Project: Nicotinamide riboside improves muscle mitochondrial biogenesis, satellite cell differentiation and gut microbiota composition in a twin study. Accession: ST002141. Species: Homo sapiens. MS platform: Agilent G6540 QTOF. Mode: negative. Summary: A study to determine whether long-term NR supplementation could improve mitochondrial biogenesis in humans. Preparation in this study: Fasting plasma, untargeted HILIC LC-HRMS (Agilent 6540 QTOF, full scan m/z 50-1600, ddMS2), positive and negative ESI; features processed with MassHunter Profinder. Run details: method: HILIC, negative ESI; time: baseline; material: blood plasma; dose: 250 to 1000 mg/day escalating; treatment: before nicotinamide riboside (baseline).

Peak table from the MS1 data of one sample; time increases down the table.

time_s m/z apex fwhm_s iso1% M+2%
206 590.993 1.9e3 70 - -
206 748.998 1.8e3 34 - -
206 442.991 1.7e3 14 - -
206 560.992 1.7e3 10 - -
206 290.994 1.5e3 12 - -
206 674.997 1.5e3 13 - -
206 92.007 1.3e3 61 - -
206 316.723 1.2e3 17 - -
207 428.992 2.1e3 26 - -
207 412.990 2.0e3 6 - -
207 404.991 1.9e3 7 - -
207 626.997 1.9e3 18 - -
207 444.992 1.8e3 34 - -
207 670.999 1.8e3 13 - -
207 270.988 1.7e3 13 - -
207 328.993 1.7e3 17 - -
207 744.999 1.7e3 43 - -
207 760.999 1.5e3 68 - -
207 208.985 1.4e3 12 - -
207 846.999 1.4e3 7 - -
207 929.003 1.3e3 28 - -
207 907.007 1.3e3 21 - -
207 901.003 1.3e3 59 - -
207 190.995 1.2e3 16 - -
207 394.990 2.0e3 13 - -
207 312.993 1.8e3 23 - -
207 608.996 1.6e3 37 - -
207 815.002 1.5e3 28 - -
207 777.000 1.4e3 28 - -
207 282.992 1.2e3 7 - -
207 988.105 1.1e3 6 - -
208 346.993 2.0e3 56 - -
208 638.997 1.6e3 24 - -
208 877.001 1.4e3 55 - -
208 909.000 1.3e3 21 - -
208 961.002 1.2e3 34 - -
208 274.993 1.9e3 4 - -
208 632.997 1.8e3 27 - -
208 686.998 1.8e3 75 - -
208 382.997 1.8e3 17 - -
208 298.994 1.7e3 36 - -
209 674.997 1.8e3 27 - -
209 378.993 1.8e3 37 - -
210 448.994 2.1e3 34 - -
210 628.997 1.9e3 54 - -
210 247.001 1.7e3 9 - -
210 464.992 1.6e3 6 - -
210 914.998 1.3e3 15 - -
210 897.003 1.2e3 23 - -
210 302.988 1.9e3 12 - -
210 240.988 1.6e3 6 - -
210 825.000 1.3e3 39 - -
210 933.003 1.2e3 42 - -
211 706.998 1.8e3 54 - -
211 769.000 1.6e3 38 - -
211 236.980 1.4e3 23 - -
211 354.992 1.9e3 17 - -
211 404.992 1.7e3 19 - -
211 258.994 1.5e3 4 - -
211 775.004 1.3e3 9 - -
212 839.000 1.3e3 15 - -
213 414.991 2.1e3 13 - -
213 863.002 1.6e3 21 - -
213 672.997 1.6e3 69 - -
213 558.994 1.3e3 7 - -
213 869.009 1.2e3 7 - -
213 338.991 2.1e3 5 - -
213 498.994 2.0e3 32 - -
213 508.992 2.0e3 36 - -
213 692.998 1.5e3 35 - -
213 703.000 1.4e3 14 - -
213 798.998 1.4e3 58 - -
213 737.006 1.4e3 6 - -
213 162.998 1.2e3 9 - -
214 274.994 2.1e3 6 - -
214 510.993 2.0e3 21 - -
214 456.991 1.9e3 18 - -
214 670.996 1.8e3 62 - -
214 538.994 1.8e3 74 - -
214 284.998 1.8e3 6 - -
214 716.997 1.7e3 76 - -
214 336.992 1.8e3 9 - -
214 528.996 1.7e3 19 - -
214 372.999 1.5e3 4 - -
214 250.995 1.5e3 17 - -
214 965.005 1.2e3 35 - -
214 248.994 1.2e3 9 - -
215 704.998 1.6e3 21 - -
215 280.987 1.5e3 2 - -
216 388.994 2.0e3 54 - -
216 382.994 2.0e3 29 - -
216 616.995 1.7e3 45 - -
216 366.995 1.7e3 10 - -
216 310.993 1.4e3 9 - -
216 885.003 1.3e3 24 - -
216 288.997 1.2e3 10 - -
216 694.996 2.1e3 56 - -
216 524.989 1.8e3 9 - -
216 460.994 1.7e3 59 - -
216 274.978 1.5e3 9 - -
216 641.000 1.4e3 11 - -
216 831.000 1.4e3 30 - -
217 258.999 2.0e3 15 - -
217 526.993 1.7e3 34 - -
217 709.000 1.6e3 24 - -
217 223.000 1.4e3 11 - -
218 330.989 1.7e3 13 - -
218 286.990 1.6e3 3 - -
218 624.998 1.6e3 32 - -
218 973.010 1.2e3 29 - -
218 578.996 1.8e3 62 - -
218 693.006 1.2e3 7 - -
219 290.994 1.8e3 5 - -
219 619.001 1.5e3 4 - -
219 899.001 1.5e3 65 - -
219 833.010 1.4e3 5 - -
219 660.996 1.7e3 53 - -
219 718.999 1.6e3 80 - -
219 793.001 1.5e3 22 - -
219 931.009 1.2e3 6 - -
219 270.989 1.2e3 4 - -
220 342.985 2.1e3 5 - -
220 584.995 2.1e3 76 - -
220 252.989 1.5e3 7 - -
220 855.001 1.3e3 26 - -
220 848.998 1.2e3 10 - -
221 504.996 2.0e3 21 - -
221 618.997 1.8e3 31 - -
221 442.992 1.6e3 30 - -
221 199.805 1.5e3 24 - -
221 764.997 1.4e3 18 - -
221 224.996 1.2e3 28 - -
221 278.989 1.5e3 41 - -
221 816.998 1.4e3 50 - -
221 822.995 1.2e3 10 - -
222 332.996 2.1e3 21 - -
222 542.994 1.9e3 68 - -
222 701.000 1.7e3 74 - -
222 320.993 1.4e3 28 - -
222 306.994 2.0e3 13 - -
222 360.992 1.7e3 76 - -
222 699.000 1.6e3 14 - -
223 316.993 1.7e3 19 - -
223 222.986 1.5e3 4 - -
223 330.993 1.5e3 3 - -
223 997.003 1.3e3 54 - -
223 953.004 1.2e3 19 - -
224 357.055 1.2e3 5 - -
224 652.996 1.6e3 26 - -
224 763.000 1.5e3 46 - -
224 404.997 1.4e3 6 - -
225 600.995 1.8e3 34 - -
225 654.990 1.7e3 9 - -
225 646.991 1.5e3 4 - -
225 889.002 1.3e3 54 - -
225 296.993 1.7e3 17 - -
225 266.990 1.4e3 17 - -
226 352.988 2.0e3 18 - -
226 648.994 1.5e3 8 - -
226 795.008 1.4e3 4 - -
227 594.994 1.9e3 39 - -
227 506.993 1.9e3 44 - -
227 643.004 1.5e3 7 - -
227 890.996 1.3e3 11 - -
227 293.176 1.1e3 11 - -
227 272.997 1.4e3 7 - -
227 282.994 1.2e3 15 - -
228 322.993 2.1e3 52 - -
228 546.995 1.9e3 7 - -
228 252.992 1.4e3 7 - -
228 312.992 1.4e3 4 - -
228 796.999 1.4e3 19 - -
228 282.988 1.4e3 6 - -
228 909.004 1.3e3 57 - -
229 226.993 1.9e3 26 - -
229 270.984 1.5e3 17 - -
229 240.990 1.4e3 16 - -
229 849.007 1.2e3 7 - -
229 216.992 1.2e3 15 - -
229 596.997 2.0e3 76 - -
230 300.991 1.8e3 9 - -
230 662.999 1.7e3 37 - -
230 332.995 1.7e3 5 - -
230 280.989 1.7e3 14 - -
230 815.013 1.4e3 4 - -
230 212.992 1.2e3 12 - -
230 334.987 1.8e3 12 - -
230 654.997 1.8e3 5 - -
231 554.997 1.9e3 53 - -
231 446.993 1.8e3 75 - -
231 328.990 1.7e3 12 - -
231 1033.992 1.5e3 70 - -
231 797.000 1.4e3 50 - -
231 891.007 1.2e3 7 - -
232 394.987 2.0e3 21 - -
232 488.992 1.9e3 58 - -
232 180.990 1.7e3 19 - -
232 746.999 1.7e3 57 - -
232 288.997 1.6e3 9 - -
232 259.000 1.5e3 7 - -
